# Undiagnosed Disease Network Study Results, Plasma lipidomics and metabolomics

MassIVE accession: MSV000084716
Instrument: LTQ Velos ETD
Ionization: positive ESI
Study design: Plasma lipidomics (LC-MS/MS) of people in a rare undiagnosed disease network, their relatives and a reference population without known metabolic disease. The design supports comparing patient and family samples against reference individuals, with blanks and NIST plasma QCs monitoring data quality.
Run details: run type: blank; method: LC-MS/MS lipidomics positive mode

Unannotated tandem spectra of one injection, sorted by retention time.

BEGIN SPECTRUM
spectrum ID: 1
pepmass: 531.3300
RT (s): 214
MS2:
513.3509 : 100
514.2947 : 99
401.3246 : 46
496.1924 : 36
471.2501 : 32
473.3959 : 26
443.3778 : 17
341.2439 : 17
433.1689 : 16
123.0502 : 16
487.3360 : 15
411.2126 : 15
269.1671 : 15
287.1782 : 15
486.3517 : 13
468.3395 : 12
357.1620 : 11
454.3532 : 11
END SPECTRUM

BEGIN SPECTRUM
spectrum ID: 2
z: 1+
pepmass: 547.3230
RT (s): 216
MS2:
529.4178 : 100
530.2724 : 66
417.2677 : 37
528.6735 : 35
489.2635 : 32
512.3784 : 31
487.3310 : 24
459.2676 : 18
449.1465 : 17
471.3361 : 15
447.2785 : 13
502.3859 : 13
343.2430 : 11
511.3633 : 10
470.2691 : 9
345.2599 : 9
501.3549 : 9
443.2650 : 8
END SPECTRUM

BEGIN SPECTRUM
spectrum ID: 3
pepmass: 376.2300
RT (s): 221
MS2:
359.1573 : 100
157.0182 : 48
99.0406 : 44
341.1514 : 36
358.3363 : 17
97.0849 : 11
169.1564 : 11
113.0648 : 10
299.1406 : 10
313.0972 : 9
123.0189 : 8
331.2159 : 7
127.0682 : 7
171.0883 : 6
141.1061 : 6
115.0529 : 6
111.0473 : 6
301.0955 : 6
END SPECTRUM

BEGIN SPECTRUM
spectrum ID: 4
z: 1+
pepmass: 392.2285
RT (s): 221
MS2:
375.1777 : 100
374.2583 : 45
357.2638 : 40
99.1060 : 31
157.0588 : 31
113.0345 : 24
97.1030 : 17
115.1130 : 17
341.2933 : 14
123.0653 : 13
373.2522 : 12
149.0753 : 12
127.1290 : 11
332.2537 : 11
315.3084 : 11
329.1219 : 10
262.2068 : 10
111.1254 : 10
END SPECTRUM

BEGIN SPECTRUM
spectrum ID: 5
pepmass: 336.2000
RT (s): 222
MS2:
97.0647 : 100
318.2094 : 87
123.0811 : 76
131.0711 : 62
318.2495 : 55
101.0595 : 51
141.0903 : 44
169.0871 : 43
270.1155 : 41
310.9132 : 41
313.2014 : 39
278.1719 : 38
93.0841 : 37
152.1217 : 37
259.8119 : 37
250.7750 : 36
END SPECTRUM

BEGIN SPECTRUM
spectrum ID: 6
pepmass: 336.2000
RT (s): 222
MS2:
318.2484 : 100
319.1603 : 48
301.2038 : 16
290.2307 : 16
99.1216 : 14
101.1337 : 13
123.1097 : 12
131.0910 : 11
276.2662 : 9
111.0722 : 9
113.1151 : 8
258.1985 : 8
206.1647 : 8
300.2319 : 7
247.3030 : 7
248.1886 : 7
273.2230 : 7
169.1203 : 7
END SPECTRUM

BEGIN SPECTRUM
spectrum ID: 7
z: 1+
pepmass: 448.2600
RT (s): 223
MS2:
431.2510 : 100
413.1275 : 36
318.2465 : 34
169.0854 : 25
430.3710 : 25
123.0005 : 19
371.3023 : 17
115.0854 : 17
97.1189 : 13
157.1754 : 12
403.2888 : 11
109.0854 : 11
141.0604 : 11
113.1199 : 11
111.0439 : 10
385.2842 : 10
187.1213 : 8
204.1868 : 8
END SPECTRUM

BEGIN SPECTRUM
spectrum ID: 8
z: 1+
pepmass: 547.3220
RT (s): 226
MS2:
529.4507 : 100
530.3417 : 73
528.7276 : 44
417.2934 : 40
487.1487 : 30
512.3228 : 27
459.3107 : 25
489.3782 : 20
503.4430 : 18
470.3095 : 13
343.2390 : 12
347.2353 : 12
473.3761 : 11
515.3820 : 10
427.1736 : 10
484.3359 : 9
501.4282 : 9
485.2418 : 9
END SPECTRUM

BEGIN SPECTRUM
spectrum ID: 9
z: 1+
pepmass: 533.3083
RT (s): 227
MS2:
516.3044 : 100
515.2628 : 94
524.8265 : 61
473.2805 : 44
498.3915 : 39
403.2948 : 30
475.3210 : 28
343.2142 : 22
445.3690 : 17
470.2851 : 16
433.3034 : 15
457.2301 : 13
435.1612 : 13
487.3146 : 13
255.1097 : 12
459.2318 : 11
497.3393 : 11
489.3462 : 11
END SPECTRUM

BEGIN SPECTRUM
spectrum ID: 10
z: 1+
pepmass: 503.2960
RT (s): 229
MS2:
485.3478 : 100
486.3276 : 78
468.3404 : 26
445.1840 : 19
443.2235 : 19
373.2240 : 18
415.3611 : 18
494.6737 : 17
459.4195 : 16
467.2444 : 16
484.4990 : 15
405.2259 : 13
371.2750 : 13
264.2378 : 12
458.5353 : 11
280.2864 : 11
286.2747 : 11
457.3790 : 9
END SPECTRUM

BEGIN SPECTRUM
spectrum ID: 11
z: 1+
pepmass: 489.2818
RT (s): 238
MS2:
472.2878 : 100
471.3543 : 82
480.7946 : 78
401.2421 : 27
454.3503 : 25
470.6517 : 25
429.2370 : 24
359.3113 : 23
431.2399 : 14
443.3243 : 14
453.5417 : 14
390.8412 : 12
385.1396 : 10
389.3342 : 10
426.4128 : 9
123.1399 : 8
375.2600 : 8
181.1733 : 8
END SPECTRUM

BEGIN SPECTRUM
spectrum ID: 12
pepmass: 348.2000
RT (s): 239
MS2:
331.1600 : 100
313.0364 : 35
330.1784 : 30
169.0713 : 15
99.0916 : 13
113.0805 : 12
101.1366 : 9
285.0364 : 8
157.1464 : 7
288.1831 : 6
123.1402 : 6
110.9840 : 6
109.1384 : 5
141.1490 : 4
243.2611 : 4
289.1807 : 4
303.2248 : 4
267.2402 : 4
END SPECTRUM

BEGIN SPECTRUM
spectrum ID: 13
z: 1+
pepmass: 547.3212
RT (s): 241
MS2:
529.4106 : 100
530.3049 : 76
528.6605 : 62
512.3267 : 37
417.2615 : 36
489.3429 : 34
487.2987 : 33
449.1699 : 19
459.3781 : 19
361.3267 : 16
511.2508 : 16
473.2385 : 14
471.1751 : 14
503.3814 : 13
538.4249 : 11
470.2557 : 11
169.0785 : 10
488.4113 : 10
END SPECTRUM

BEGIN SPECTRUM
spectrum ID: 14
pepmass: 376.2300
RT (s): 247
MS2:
359.1605 : 100
157.0190 : 57
99.0266 : 44
341.1100 : 42
358.3952 : 24
97.1024 : 12
113.0507 : 11
169.0361 : 10
299.1919 : 7
141.0795 : 7
111.0406 : 7
115.0308 : 6
123.1277 : 6
316.0824 : 6
109.0511 : 5
183.1415 : 5
313.2552 : 4
171.0502 : 4
END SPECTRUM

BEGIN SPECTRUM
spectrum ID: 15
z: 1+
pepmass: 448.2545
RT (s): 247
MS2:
431.2206 : 100
413.2635 : 39
318.2087 : 35
169.0954 : 29
430.3430 : 28
99.0476 : 21
113.0435 : 13
157.0291 : 13
115.0410 : 13
123.1413 : 12
371.2082 : 11
97.1067 : 11
403.2822 : 10
111.0790 : 10
125.1507 : 10
141.1272 : 9
204.1279 : 9
101.1355 : 9
END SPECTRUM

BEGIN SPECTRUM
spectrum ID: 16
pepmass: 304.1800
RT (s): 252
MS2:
287.1216 : 100
286.2123 : 29
269.1453 : 20
227.1259 : 10
99.0432 : 7
259.0852 : 7
169.1738 : 7
113.0710 : 6
97.1184 : 5
241.1728 : 5
109.0814 : 5
101.0812 : 5
111.1392 : 5
229.1958 : 5
215.1854 : 4
141.1650 : 4
95.1147 : 3
115.0456 : 3
END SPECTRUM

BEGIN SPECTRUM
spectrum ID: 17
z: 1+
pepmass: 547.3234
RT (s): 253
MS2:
529.4021 : 100
530.3718 : 81
528.5902 : 46
417.1642 : 42
487.2076 : 30
512.3611 : 29
489.3857 : 22
459.2351 : 18
449.1761 : 13
501.4360 : 12
511.3779 : 12
359.1426 : 11
485.2752 : 11
245.0390 : 10
515.4206 : 9
447.1275 : 9
473.3085 : 9
503.3910 : 8
END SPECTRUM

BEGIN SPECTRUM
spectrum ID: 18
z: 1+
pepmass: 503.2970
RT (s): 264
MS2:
485.2892 : 100
486.2953 : 79
468.2464 : 25
443.1663 : 23
467.3068 : 14
373.2170 : 14
445.2904 : 14
264.3031 : 13
280.3083 : 10
457.3516 : 10
405.1342 : 10
415.1573 : 10
440.2698 : 10
281.1922 : 8
459.2690 : 8
221.1582 : 8
239.2012 : 8
317.7988 : 8
END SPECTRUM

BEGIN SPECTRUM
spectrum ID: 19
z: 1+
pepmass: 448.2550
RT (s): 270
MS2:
431.2205 : 100
413.1949 : 33
318.1605 : 29
169.1109 : 25
430.2816 : 21
99.0112 : 16
157.1134 : 15
123.0144 : 14
109.0276 : 14
97.0358 : 14
115.0648 : 14
371.2335 : 11
113.0286 : 11
141.1041 : 10
429.4521 : 9
403.1925 : 9
381.1982 : 8
397.2764 : 8
END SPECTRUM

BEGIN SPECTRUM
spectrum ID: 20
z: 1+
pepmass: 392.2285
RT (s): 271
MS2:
375.1659 : 100
374.2819 : 51
357.1648 : 29
99.0193 : 25
157.0447 : 24
97.0490 : 19
111.1466 : 14
329.1660 : 14
332.0698 : 13
373.3357 : 12
149.0983 : 11
280.1924 : 10
125.0203 : 10
356.3444 : 9
127.1365 : 9
169.1324 : 8
171.1964 : 8
262.2527 : 7
END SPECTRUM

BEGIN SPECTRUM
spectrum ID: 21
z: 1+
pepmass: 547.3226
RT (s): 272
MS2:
529.3940 : 100
530.2845 : 84
417.3436 : 54
528.5349 : 39
512.2673 : 32
487.4031 : 31
511.4709 : 22
459.2892 : 20
503.3775 : 17
489.1992 : 16
449.2006 : 13
470.4206 : 13
501.3012 : 12
374.2223 : 11
415.3080 : 11
359.3631 : 10
373.2304 : 10
473.2074 : 10
END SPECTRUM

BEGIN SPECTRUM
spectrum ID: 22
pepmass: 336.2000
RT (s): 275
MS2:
318.2133 : 100
318.1663 : 77
97.0649 : 76
115.0750 : 64
113.0602 : 58
131.0696 : 58
218.1549 : 52
138.0922 : 50
158.0207 : 50
277.3218 : 39
222.1485 : 39
179.8702 : 36
131.0616 : 33
187.8207 : 33
306.9642 : 30
END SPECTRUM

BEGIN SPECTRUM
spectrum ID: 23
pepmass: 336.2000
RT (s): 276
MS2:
318.2131 : 100
319.2397 : 59
300.3459 : 19
123.0261 : 16
278.2472 : 15
276.2653 : 14
99.0657 : 14
97.0676 : 13
131.0649 : 13
301.2868 : 12
294.0879 : 11
113.0673 : 9
285.2057 : 8
121.0976 : 6
222.2330 : 6
189.1773 : 5
173.1532 : 5
290.2737 : 5
END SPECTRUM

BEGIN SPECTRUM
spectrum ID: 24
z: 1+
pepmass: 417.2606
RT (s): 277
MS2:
401.1983 : 100
383.1921 : 30
400.4084 : 23
99.0329 : 13
157.1051 : 10
341.2504 : 9
97.0087 : 8
355.1300 : 7
113.0471 : 6
123.0608 : 6
358.3181 : 6
373.3044 : 5
111.1105 : 5
367.2791 : 5
153.1135 : 5
288.2048 : 5
139.0937 : 4
141.0977 : 4
END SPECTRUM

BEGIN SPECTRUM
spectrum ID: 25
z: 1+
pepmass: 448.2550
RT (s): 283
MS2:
431.2069 : 100
413.1941 : 41
318.2143 : 33
430.3975 : 33
169.1490 : 32
99.0812 : 17
157.0287 : 16
109.0550 : 14
97.0184 : 14
115.0344 : 14
371.2523 : 13
403.2372 : 13
123.1017 : 13
113.0356 : 12
111.0510 : 10
141.1083 : 10
187.0794 : 9
429.3402 : 9
END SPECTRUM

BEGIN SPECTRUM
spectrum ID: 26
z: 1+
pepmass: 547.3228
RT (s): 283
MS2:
529.1930 : 100
530.2719 : 62
417.3097 : 26
512.3866 : 21
487.3170 : 20
511.5374 : 14
503.3315 : 13
459.3593 : 12
538.6926 : 9
489.3833 : 9
345.1425 : 8
501.4165 : 8
470.2676 : 7
449.1852 : 7
341.2176 : 7
433.1429 : 7
473.3354 : 7
245.1375 : 6
END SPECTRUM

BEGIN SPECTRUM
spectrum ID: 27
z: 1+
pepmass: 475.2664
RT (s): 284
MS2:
459.2459 : 100
441.2160 : 19
458.4634 : 19
346.1963 : 11
399.1928 : 9
123.0291 : 9
457.3031 : 8
157.0287 : 8
113.0497 : 6
181.1624 : 4
111.1106 : 4
416.2846 : 4
401.2514 : 4
137.1535 : 3
425.2666 : 3
169.1016 : 3
125.1009 : 3
215.0331 : 3
END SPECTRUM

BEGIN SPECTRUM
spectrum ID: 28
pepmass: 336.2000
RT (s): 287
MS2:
318.1393 : 100
319.1029 : 56
275.9857 : 20
115.1019 : 15
248.1569 : 15
301.0943 : 13
97.1329 : 13
192.2273 : 12
98.9280 : 12
156.9316 : 11
101.1271 : 11
123.1105 : 11
300.2838 : 11
278.1594 : 11
294.1724 : 11
308.1278 : 10
113.0456 : 9
111.0882 : 7
END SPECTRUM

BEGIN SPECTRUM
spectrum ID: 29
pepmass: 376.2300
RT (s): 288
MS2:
359.1976 : 100
157.0380 : 54
341.2035 : 44
99.0315 : 41
358.4321 : 18
97.0809 : 16
113.0878 : 11
316.2017 : 10
123.1230 : 8
299.1852 : 8
357.4270 : 8
169.0646 : 8
115.0942 : 7
313.2729 : 7
111.1529 : 6
331.3164 : 5
139.1216 : 5
171.0997 : 5
END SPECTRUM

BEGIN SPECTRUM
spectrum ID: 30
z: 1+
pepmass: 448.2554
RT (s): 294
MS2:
431.2411 : 100
413.0793 : 42
318.2487 : 33
430.3706 : 31
169.0703 : 24
403.2392 : 24
123.0777 : 21
157.1292 : 16
113.0463 : 14
99.0960 : 14
115.1242 : 14
371.3437 : 13
141.0391 : 12
109.0203 : 12
125.0264 : 12
97.0728 : 11
385.1823 : 10
397.2610 : 10
END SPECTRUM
